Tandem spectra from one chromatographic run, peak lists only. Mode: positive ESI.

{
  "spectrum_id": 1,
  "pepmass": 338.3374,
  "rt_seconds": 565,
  "mz": [338.3409,125.0587,100.0760,171.1333,229.1423,295.9218,254.2500,336.3170,321.3077,319.1714],
  "intensity": [100,21,16,14,13,12,12,11,10,8]
}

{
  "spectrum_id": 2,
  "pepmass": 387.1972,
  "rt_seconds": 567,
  "mz": [387.1998,289.1787,371.3182,149.0973,267.1174,341.9690,185.1115,385.2338,310.2994,385.1964],
  "intensity": [100,15,14,13,10,10,10,10,9,8]
}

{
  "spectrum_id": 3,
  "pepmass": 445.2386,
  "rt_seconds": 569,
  "mz": [443.3230,139.1186,399.2334,270.0046,402.1238,431.0904,359.0240,226.0331,400.2371,442.0847],
  "intensity": [100,52,43,41,41,40,39,38,38,22]
}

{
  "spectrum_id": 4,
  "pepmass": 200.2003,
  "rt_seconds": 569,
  "mz": [200.2022,121.0952],
  "intensity": [100,16]
}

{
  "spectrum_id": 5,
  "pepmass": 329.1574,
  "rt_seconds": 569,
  "mz": [329.1549,124.0953,291.1956,183.0644,168.0683,211.0993,252.9920,115.0840,327.1269,209.1191],
  "intensity": [100,26,24,23,22,21,18,16,10,10]
}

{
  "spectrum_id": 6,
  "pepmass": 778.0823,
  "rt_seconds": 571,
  "mz": [693.9919,778.0847,736.0441,694.9928,309.2772,117.0903,248.9139,271.1870,331.1374,338.9215],
  "intensity": [100,31,31,21,17,13,13,11,11,10]
}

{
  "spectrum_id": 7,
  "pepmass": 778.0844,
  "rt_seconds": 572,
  "mz": [693.9975,778.0886,429.9590,736.0457,233.1785,694.9983,445.1147,355.0709,181.1078,736.0943],
  "intensity": [100,45,20,20,19,18,13,13,11,11]
}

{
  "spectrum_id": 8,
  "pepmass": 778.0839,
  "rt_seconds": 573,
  "mz": [693.9769,736.0347,778.0897,257.1697,445.2909,230.0978,695.0148,409.9399,774.4883,145.1239],
  "intensity": [100,53,50,16,15,14,13,12,12,11]
}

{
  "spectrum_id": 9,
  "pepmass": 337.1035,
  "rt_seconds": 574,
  "mz": [189.1351,157.0506,142.1270,190.1263,224.0086,335.2589,262.1086,283.1696,227.1665,307.1539],
  "intensity": [100,92,83,83,78,67,58,54,53,47]
}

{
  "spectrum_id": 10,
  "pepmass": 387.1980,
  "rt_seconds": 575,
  "mz": [387.2005,385.2565,385.2915,101.0614,221.0840,329.1596,225.0423,385.1801,181.1255,231.0465],
  "intensity": [100,54,23,22,18,17,16,15,14,14]
}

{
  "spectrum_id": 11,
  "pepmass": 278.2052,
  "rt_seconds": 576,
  "mz": [278.2090,166.0830,249.1873,179.0784,200.1311,220.0944,236.1139,233.1363,137.1328,166.1297],
  "intensity": [100,32,21,21,17,16,13,13,13,3]
}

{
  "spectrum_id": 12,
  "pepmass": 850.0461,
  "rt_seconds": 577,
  "mz": [808.0016,850.0484,809.0031,675.9781,87.0420,471.9708,227.9252,291.2182,115.1130,810.0264],
  "intensity": [100,39,15,15,6,6,5,5,5,5]
}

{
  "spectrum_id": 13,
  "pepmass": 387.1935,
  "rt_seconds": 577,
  "mz": [385.2606,225.0401,309.1827,307.1525,144.9816,295.1934,342.1910,240.1052,319.1984,98.9819],
  "intensity": [100,38,34,32,30,30,28,25,25,25]
}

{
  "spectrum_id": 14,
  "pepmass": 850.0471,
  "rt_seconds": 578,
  "mz": [808.0019,850.0469,808.9990,675.9869,451.9511,563.9608,655.9744,173.1492,232.9234,319.9376],
  "intensity": [100,34,16,14,9,8,7,7,6,5]
}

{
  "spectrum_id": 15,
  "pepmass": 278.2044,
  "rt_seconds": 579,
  "mz": [278.2082,166.0876,237.1357,151.0596,254.0777,155.1121,252.0687,177.1202,193.1025,153.0882],
  "intensity": [100,56,21,19,17,16,16,13,13,9]
}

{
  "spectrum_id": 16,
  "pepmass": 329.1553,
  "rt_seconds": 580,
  "mz": [329.1592,101.0597,283.1511,263.8791,246.1529,295.2581,254.2546,199.1713,238.1184,282.2838],
  "intensity": [100,26,20,19,19,18,16,15,14,13]
}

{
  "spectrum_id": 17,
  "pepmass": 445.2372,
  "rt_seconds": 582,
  "mz": [445.2333,399.2266,409.2752,443.4491,203.1753,190.1669,285.2500,183.2153,205.0343,359.1427],
  "intensity": [100,44,26,26,26,25,22,21,20,20]
}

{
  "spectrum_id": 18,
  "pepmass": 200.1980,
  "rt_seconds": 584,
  "mz": [200.2011,183.0638,163.1022,179.1670],
  "intensity": [100,12,9,8]
}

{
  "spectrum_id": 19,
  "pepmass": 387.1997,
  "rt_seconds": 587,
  "mz": [387.1999,385.1789,385.2433,211.0764,335.2483,240.0520,295.1954,173.1349,228.8819,371.0970],
  "intensity": [100,32,21,16,16,13,13,12,10,9]
}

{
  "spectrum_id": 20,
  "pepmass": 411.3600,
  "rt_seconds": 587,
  "mz": [411.3607,95.0854,163.1566,175.1452,393.2913,178.1626,256.2661,364.0926],
  "intensity": [100,18,15,14,11,11,9,9]
}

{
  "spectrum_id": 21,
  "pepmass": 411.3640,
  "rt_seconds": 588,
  "mz": [221.1523,146.1108,279.1213,293.1725,279.0767,392.3226,174.1134,375.2829,269.1368,386.2178],
  "intensity": [100,90,85,78,74,73,71,68,55,52]
}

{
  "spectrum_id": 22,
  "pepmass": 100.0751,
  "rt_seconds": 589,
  "mz": [100.0773,99.0560],
  "intensity": [100,25]
}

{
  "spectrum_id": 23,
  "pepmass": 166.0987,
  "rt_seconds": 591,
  "mz": [166.0954,165.1109,165.0709,166.0566],
  "intensity": [100,32,20,5]
}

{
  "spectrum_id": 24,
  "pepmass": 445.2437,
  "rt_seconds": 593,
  "mz": [445.2398,443.3168,97.0653,359.0274,217.1045,361.0200,215.1265,203.0892,334.1797,443.2623],
  "intensity": [100,25,14,14,13,13,12,12,8,7]
}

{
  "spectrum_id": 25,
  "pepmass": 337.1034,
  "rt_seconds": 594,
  "mz": [337.1052,101.0596,240.0087,245.2298,164.0797,235.1248,303.3072,137.0558,174.1420,275.2756],
  "intensity": [100,20,19,17,14,14,12,12,11,9]
}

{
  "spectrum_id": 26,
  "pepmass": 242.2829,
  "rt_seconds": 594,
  "mz": [242.2802,125.0945,179.0966,205.1853,226.1786,195.1312],
  "intensity": [100,16,13,13,13,11]
}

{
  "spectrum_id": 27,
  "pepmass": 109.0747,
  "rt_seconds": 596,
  "mz": [98.9493,80.9394,109.0781],
  "intensity": [100,83,42]
}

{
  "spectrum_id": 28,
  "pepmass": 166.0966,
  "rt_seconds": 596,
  "mz": [124.0836,125.0837,142.9677],
  "intensity": [100,100,66]
}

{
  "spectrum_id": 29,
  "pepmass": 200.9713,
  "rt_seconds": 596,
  "mz": [200.9737,177.0100,185.0156,188.9954,177.9545,98.0707,178.0105,156.9836,159.9942,191.0225],
  "intensity": [100,62,28,21,19,18,17,17,17,9]
}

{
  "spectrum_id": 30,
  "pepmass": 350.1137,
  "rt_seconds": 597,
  "mz": [268.0605,309.0883,310.0905,270.0576,269.0620,311.0896,227.0367,210.0054,229.0162,196.9805],
  "intensity": [100,97,26,24,22,15,15,10,8,7]
}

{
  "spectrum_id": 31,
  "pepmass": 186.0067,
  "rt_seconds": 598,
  "mz": [161.9683,179.9793,117.9790,181.9746,119.9752,143.9599,116.9719,163.9638,139.9890,99.9709],
  "intensity": [100,66,66,30,29,26,25,22,15,10]
}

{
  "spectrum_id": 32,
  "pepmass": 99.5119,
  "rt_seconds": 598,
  "mz": [88.0043,92.9473,97.0089,83.0875,89.0031,98.0086,78.9973],
  "intensity": [100,38,34,22,21,18,16]
}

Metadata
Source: Homo sapiens
Acquired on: maXis
Preparation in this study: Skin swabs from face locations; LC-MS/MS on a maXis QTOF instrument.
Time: day 14, 84 hours after use
Treatment: Colgate facial cleanser
Material: facial skin swab
Project: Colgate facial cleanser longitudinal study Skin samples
